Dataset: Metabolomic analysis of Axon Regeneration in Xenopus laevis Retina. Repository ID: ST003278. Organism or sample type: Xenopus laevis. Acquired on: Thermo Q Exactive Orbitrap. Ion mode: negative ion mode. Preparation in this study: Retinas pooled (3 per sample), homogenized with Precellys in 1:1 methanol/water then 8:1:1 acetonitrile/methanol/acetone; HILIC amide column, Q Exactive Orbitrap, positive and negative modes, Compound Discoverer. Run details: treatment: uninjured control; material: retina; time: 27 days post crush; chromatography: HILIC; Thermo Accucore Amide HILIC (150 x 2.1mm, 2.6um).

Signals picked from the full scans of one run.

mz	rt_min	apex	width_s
164.8353	6.61	2.1e4	9
170.8701	6.61	1.6e4	6
132.8668	6.61	1.5e4	6
170.9435	6.61	1.4e4	12
134.8639	6.61	1.0e4	6
172.8671	6.61	9.5e3	9
180.8989	6.61	6.6e3	4
196.9465	6.61	5.6e3	13
204.9436	6.61	4.5e3	5
136.8621	6.61	4.3e3	10
384.9357	6.61	4.0e3	13
160.9146	6.61	3.4e3	5
182.8960	6.61	2.7e3	8
171.8703	6.61	1.9e3	5
114.9887	6.61	1.7e3	10
180.9724	6.64	4.1e4	3
172.0872	6.64	3.3e4	12
248.9604	6.64	2.0e4	10
208.0643	6.64	1.4e4	12
316.9480	6.64	8.9e3	13
238.9315	6.64	8.5e3	13
134.8650	6.64	6.3e3	10
189.9309	6.64	5.9e3	10
137.0081	6.64	4.8e3	6
258.9160	6.64	4.7e3	9
248.8871	6.64	4.2e3	7
306.9194	6.64	3.6e3	13
326.9036	6.64	3.3e3	15
174.9554	6.64	3.2e3	17
179.9021	6.64	2.8e3	5
194.9882	6.64	2.6e3	13
254.9056	6.64	2.3e3	10
135.0289	6.64	2.1e3	5
257.9190	6.64	2.0e3	8
128.9585	6.66	1.5e4	7
124.0063	6.66	5.8e3	14
160.8412	6.73	4.0e4	4
162.8382	6.73	3.7e4	4
170.8701	6.73	8.0e3	5
190.9278	6.73	7.3e3	4
134.8638	6.73	5.3e3	4
87.7136	6.75	2.0e3	34
248.9604	6.82	3.6e4	4
132.8668	6.82	3.4e4	4
190.9279	6.82	2.6e4	4
170.8701	6.82	2.6e4	4
172.8671	6.82	1.9e4	4
189.9309	6.82	1.1e4	5
258.9160	6.82	1.1e4	4
124.0063	6.82	9.9e3	4
215.0324	6.82	9.7e3	8
158.8458	6.82	8.9e3	8
157.0109	6.82	8.8e3	8
127.0002	6.82	7.2e3	4
172.9405	6.82	7.0e3	4
264.9346	6.82	6.8e3	7
204.9436	6.82	6.6e3	7
129.9747	6.82	5.3e3	6
248.8871	6.82	5.1e3	4
105.0180	6.82	4.8e3	4
146.9376	6.82	4.4e3	7
179.9020	6.82	4.3e3	8
296.8905	6.82	2.7e3	7
452.9231	6.82	2.4e3	9
247.8901	6.82	2.1e3	7
191.9942	6.82	2.0e3	7
170.9435	6.83	2.2e4	4
208.0642	6.83	2.1e4	4
238.9315	6.83	1.5e4	4
316.9480	6.83	1.3e4	4
82.9706	6.83	9.2e3	3
196.9464	6.83	8.1e3	5
210.0613	6.83	6.9e3	4
89.0231	6.83	6.3e3	3
218.0931	6.83	6.1e3	4
104.9526	6.83	6.0e3	5
306.9193	6.83	5.4e3	8
137.0081	6.83	5.3e3	8
384.9356	6.83	4.9e3	5
240.9286	6.83	3.6e3	5
332.9221	6.83	3.3e3	9
194.9882	6.83	2.7e3	6
235.0835	6.83	2.3e3	7
308.9164	6.83	1.9e3	7
102.9556	6.85	3.1e4	3
92.0058	6.85	1.6e4	3
134.8637	6.96	5.3e3	4
158.8458	6.96	4.2e3	4
127.0002	6.96	3.1e3	5
164.8353	6.99	1.8e4	6
132.8668	6.99	1.5e4	6
170.8701	6.99	1.3e4	5
208.0642	6.99	1.2e4	6
190.9278	6.99	1.2e4	6
170.9435	6.99	8.6e3	6
180.8990	6.99	6.5e3	5
238.9315	6.99	5.3e3	6
210.0613	6.99	4.3e3	5
240.9286	6.99	2.2e3	4
82.9706	7.06	1.4e4	7
82.9528	7.06	6.1e3	16
89.0231	7.06	6.1e3	13
180.9724	7.08	2.7e4	8
132.8667	7.08	1.0e4	4
92.0058	7.08	8.0e3	9
128.9585	7.08	7.6e3	6
238.9314	7.08	4.9e3	5
92.9268	7.08	3.7e3	9
160.8412	7.13	3.5e4	7
162.8382	7.13	3.1e4	8
180.9724	7.22	2.9e4	5
164.8353	7.22	2.3e4	4
170.8701	7.22	1.6e4	4
190.9279	7.22	1.6e4	4
128.9585	7.22	1.1e4	8
134.8638	7.22	7.7e3	14
132.8668	7.25	2.1e4	6
238.9315	7.25	6.1e3	5
136.8621	7.25	5.9e3	4
182.8960	7.25	2.5e3	9
789.4014	7.25	1.9e3	9
82.9705	7.30	4.8e3	4
132.8667	7.32	1.6e4	4
128.9585	7.32	1.2e4	5
89.0231	7.32	9.4e3	8
134.8638	7.32	9.3e3	5
190.9278	7.37	2.1e4	5
170.8701	7.37	2.0e4	4
172.8671	7.37	1.5e4	4
180.8990	7.37	1.0e4	6
82.9528	7.37	8.1e3	5
210.0613	7.37	8.1e3	7
158.8458	7.37	8.0e3	7
258.9160	7.37	8.0e3	13
137.0082	7.37	6.9e3	4
218.0932	7.37	6.7e3	6
94.9238	7.37	5.1e3	10
196.9465	7.37	4.4e3	7
306.9193	7.37	4.3e3	4
332.9222	7.37	3.0e3	10
235.0835	7.37	2.6e3	13
128.8770	7.37	2.6e3	5
132.8668	7.39	3.2e4	3
208.0643	7.39	2.9e4	6
248.9604	7.39	2.7e4	7
170.9435	7.39	1.8e4	7
238.9315	7.39	1.2e4	6
316.9480	7.39	1.1e4	7
174.9554	7.39	9.0e3	5
136.8621	7.39	8.3e3	4
127.0002	7.39	5.5e3	7
172.9405	7.39	5.4e3	14
384.9357	7.39	5.0e3	9
248.8870	7.39	4.8e3	13
242.9435	7.39	3.4e3	8
230.8997	7.39	3.2e3	8
119.9458	7.39	2.8e3	7
194.9881	7.39	2.5e3	19
374.9068	7.39	2.1e3	4
789.3866	7.41	2.0e3	6
180.9723	7.48	3.1e4	3
164.8353	7.48	2.7e4	5
170.8700	7.48	1.4e4	5
128.9584	7.48	8.4e3	3
238.9315	7.48	4.9e3	6
189.9309	7.48	4.7e3	5
129.9747	7.48	2.9e3	6
146.9377	7.48	2.3e3	4
172.0872	7.50	2.8e4	6
102.9556	7.50	2.7e4	4
208.0642	7.50	1.7e4	5
92.0058	7.50	1.5e4	6
248.9604	7.50	1.3e4	6
82.9528	7.50	1.2e4	5
134.8639	7.50	1.1e4	5
170.9435	7.50	8.2e3	5
174.9553	7.50	4.1e3	6
158.9902	7.50	2.6e3	5
306.9193	7.50	2.4e3	5
264.9346	7.50	2.3e3	5
180.9723	7.53	2.3e4	3
128.9583	7.62	5.9e3	4
189.9309	7.64	5.6e3	9
137.0081	7.64	4.8e3	16
166.8324	7.64	3.6e3	23
128.8770	7.64	2.5e3	3
257.9190	7.64	2.4e3	23
102.9556	7.65	2.1e4	5
208.0642	7.65	1.7e4	12
92.0058	7.65	1.5e4	8
134.8637	7.65	9.1e3	7
89.0231	7.65	8.2e3	7
93.0067	7.65	5.8e3	6
92.9267	7.65	5.7e3	8
218.0932	7.65	4.9e3	10
94.9238	7.65	3.5e3	7
84.9499	7.65	3.1e3	6
171.8703	7.65	1.7e3	8
102.9556	7.72	1.7e4	3
82.9528	7.72	8.5e3	4
104.9527	7.72	7.5e3	10
210.0613	7.72	5.1e3	12
180.9724	7.74	3.7e4	3
172.0872	7.74	3.2e4	10
132.8668	7.74	2.3e4	9
190.9279	7.74	2.0e4	5
248.9604	7.74	1.9e4	10
170.8701	7.74	1.7e4	6
134.8639	7.74	1.4e4	10
172.8671	7.74	1.1e4	19
170.9434	7.74	1.0e4	10
180.8990	7.74	8.6e3	6
316.9480	7.74	8.3e3	5
258.9159	7.74	8.1e3	10
136.8621	7.74	7.2e3	7
238.9315	7.74	7.0e3	12
174.9554	7.74	6.4e3	15
126.8799	7.74	4.6e3	3
204.9437	7.74	4.2e3	12
172.9405	7.74	4.0e3	24
129.9747	7.74	3.4e3	19
146.9377	7.74	3.4e3	10
127.0002	7.74	3.2e3	12
306.9193	7.74	3.0e3	24
264.9346	7.74	3.0e3	14
124.0063	7.74	2.8e3	7
332.9221	7.74	2.7e3	18
326.9036	7.74	2.7e3	12
179.9020	7.74	2.6e3	9
192.9283	7.74	2.5e3	3
157.0110	7.74	2.3e3	19
119.9458	7.74	2.2e3	8
247.8902	7.74	2.0e3	4
184.8858	7.74	1.8e3	8
150.8857	7.74	1.7e3	6
118.9296	7.74	1.7e3	4
384.9357	7.76	4.6e3	10
330.9639	7.76	2.4e3	6
789.3661	7.76	1.7e3	17
180.9724	7.83	4.1e4	6
172.0872	7.83	4.0e4	6
102.9556	7.83	2.2e4	4
105.0181	7.83	1.6e4	4
128.9585	7.83	1.4e4	4
92.9268	7.83	5.6e3	6
196.9465	7.83	5.2e3	15
248.8871	7.83	4.7e3	16
158.9902	7.83	4.3e3	4
182.8960	7.83	3.5e3	16
242.9434	7.83	2.8e3	21
235.0835	7.83	2.6e3	18
212.9788	7.83	2.6e3	7
107.9927	7.83	2.4e3	4
194.9881	7.83	2.0e3	22
135.0289	7.83	1.8e3	19
452.9232	7.83	1.7e3	32
96.9588	7.86	3.0e3	6
160.9146	7.86	2.3e3	22
87.7112	7.88	2.1e3	8
134.8638	7.93	1.3e4	5
208.9342	7.93	5.2e3	8
154.9178	7.93	3.9e3	8
232.9347	7.93	2.1e3	7
87.7141	7.93	1.8e3	7
230.8997	7.93	1.7e3	13
164.8353	7.98	4.0e4	3
80.9736	7.98	2.0e4	3
170.8701	7.98	1.5e4	3
158.8458	7.98	8.4e3	20
82.9706	7.98	6.7e3	4
136.8621	7.98	5.2e3	6
96.9589	7.98	4.4e3	5
82.9528	7.98	3.2e3	13
384.9358	7.98	3.0e3	7
126.8799	7.98	2.8e3	10
104.9526	7.98	2.7e3	9
80.9736	8.09	2.4e4	4
82.9706	8.09	8.8e3	5
92.0057	8.09	6.7e3	5
180.9724	8.11	4.1e4	3
172.0872	8.11	3.8e4	4
132.8668	8.11	2.4e4	4
248.9604	8.11	2.1e4	4
208.0642	8.11	1.8e4	4
170.8700	8.11	1.3e4	4
128.9585	8.11	1.1e4	4
102.9556	8.11	1.1e4	3
172.8671	8.11	8.8e3	4
170.9434	8.11	8.8e3	4
316.9480	8.11	8.7e3	4
238.9315	8.11	7.1e3	7
174.9553	8.11	6.2e3	6
164.9467	8.11	5.9e3	5
189.9309	8.11	5.6e3	5
127.0002	8.11	5.5e3	5
384.9357	8.11	4.7e3	4
210.0613	8.11	4.7e3	4
161.8415	8.11	4.5e3	5
154.9178	8.11	4.4e3	8
137.0081	8.11	3.7e3	4
104.9526	8.11	3.5e3	5
264.9346	8.11	3.4e3	8
113.9878	8.11	3.4e3	6
172.9405	8.11	3.4e3	7
129.9747	8.11	3.0e3	6
235.0835	8.11	2.6e3	6
136.8610	8.11	2.2e3	4
134.8638	8.12	9.5e3	6
80.9735	8.26	1.1e4	5
164.8351	8.26	4.8e3	6
170.8701	8.28	2.6e4	9
208.0643	8.28	2.4e4	5
102.9556	8.28	2.0e4	3
172.8671	8.28	1.7e4	9
105.0181	8.28	1.5e4	5
158.8458	8.28	1.4e4	9
128.9585	8.28	1.3e4	4
174.9553	8.28	1.1e4	6
180.8989	8.28	1.1e4	5
92.0058	8.28	1.0e4	7
189.9310	8.28	8.8e3	9
258.9160	8.28	8.1e3	10
82.9528	8.28	7.8e3	6
238.9315	8.28	7.3e3	13
204.9436	8.28	6.6e3	9
127.0002	8.28	5.2e3	6
96.9589	8.28	5.0e3	7
137.0081	8.28	4.9e3	12
129.9747	8.28	4.8e3	4
172.9405	8.28	4.8e3	4
89.0231	8.28	4.3e3	14
154.9178	8.28	4.0e3	7
94.9238	8.28	3.8e3	4
179.9021	8.28	2.9e3	14
306.9193	8.28	2.6e3	20
164.9264	8.28	2.6e3	16
194.9881	8.28	2.4e3	18
330.9639	8.28	1.9e3	15
232.9348	8.28	1.8e3	13
132.8668	8.30	3.1e4	4
248.9604	8.30	2.0e4	6
170.9435	8.30	1.1e4	6
316.9480	8.30	7.8e3	6
210.0613	8.30	6.7e3	13
163.8387	8.30	5.2e3	9
235.0835	8.30	4.3e3	13
164.9467	8.30	4.2e3	10
384.9356	8.30	3.8e3	6
196.9465	8.30	3.7e3	13
218.0931	8.30	3.7e3	16
264.9345	8.30	3.3e3	10
158.9902	8.30	2.5e3	8
240.9286	8.32	1.9e3	17
332.9222	8.35	1.8e3	20
158.9777	8.40	1.9e3	7
80.9736	8.42	3.5e4	3
102.9556	8.42	1.8e4	3
170.9434	8.42	8.6e3	6
82.9528	8.42	8.6e3	6
104.9527	8.42	6.5e3	5
208.9342	8.42	5.5e3	5
92.9268	8.42	5.3e3	13
96.9588	8.42	4.4e3	7
93.0067	8.42	4.3e3	12
91.0008	8.42	2.8e3	7
210.9312	8.42	2.3e3	15
172.0872	8.46	2.7e4	7
180.9724	8.46	2.3e4	3
132.8668	8.46	1.6e4	4
119.9459	8.46	2.6e3	17
80.9736	8.56	3.2e4	4
105.0181	8.56	1.7e4	4
102.9556	8.56	1.2e4	4
119.0339	8.56	2.8e3	24
180.9724	8.65	2.2e4	4
80.9736	8.65	2.1e4	3
134.8638	8.65	5.9e3	6
82.9706	8.67	1.6e4	8
92.0058	8.67	1.2e4	13
105.0181	8.72	1.9e4	5
134.8637	8.72	7.4e3	4
107.9927	8.72	2.0e3	6
172.0873	8.73	3.5e4	4
132.8668	8.73	1.9e4	3
208.0643	8.73	1.7e4	4
248.9605	8.73	1.1e4	4
180.8990	8.73	8.5e3	14
128.9585	8.73	7.6e3	5
127.0002	8.73	4.2e3	13
194.9882	8.73	2.1e3	6
80.9736	8.75	1.9e4	3
190.9279	8.75	1.8e4	15
170.8701	8.75	1.7e4	17
134.8640	8.75	1.5e4	3
136.8621	8.75	6.2e3	6
235.0835	8.75	3.5e3	12
208.9341	8.86	1.2e4	8
102.9556	8.86	5.5e3	5
105.0180	8.86	5.1e3	5
180.9724	8.91	3.5e4	13
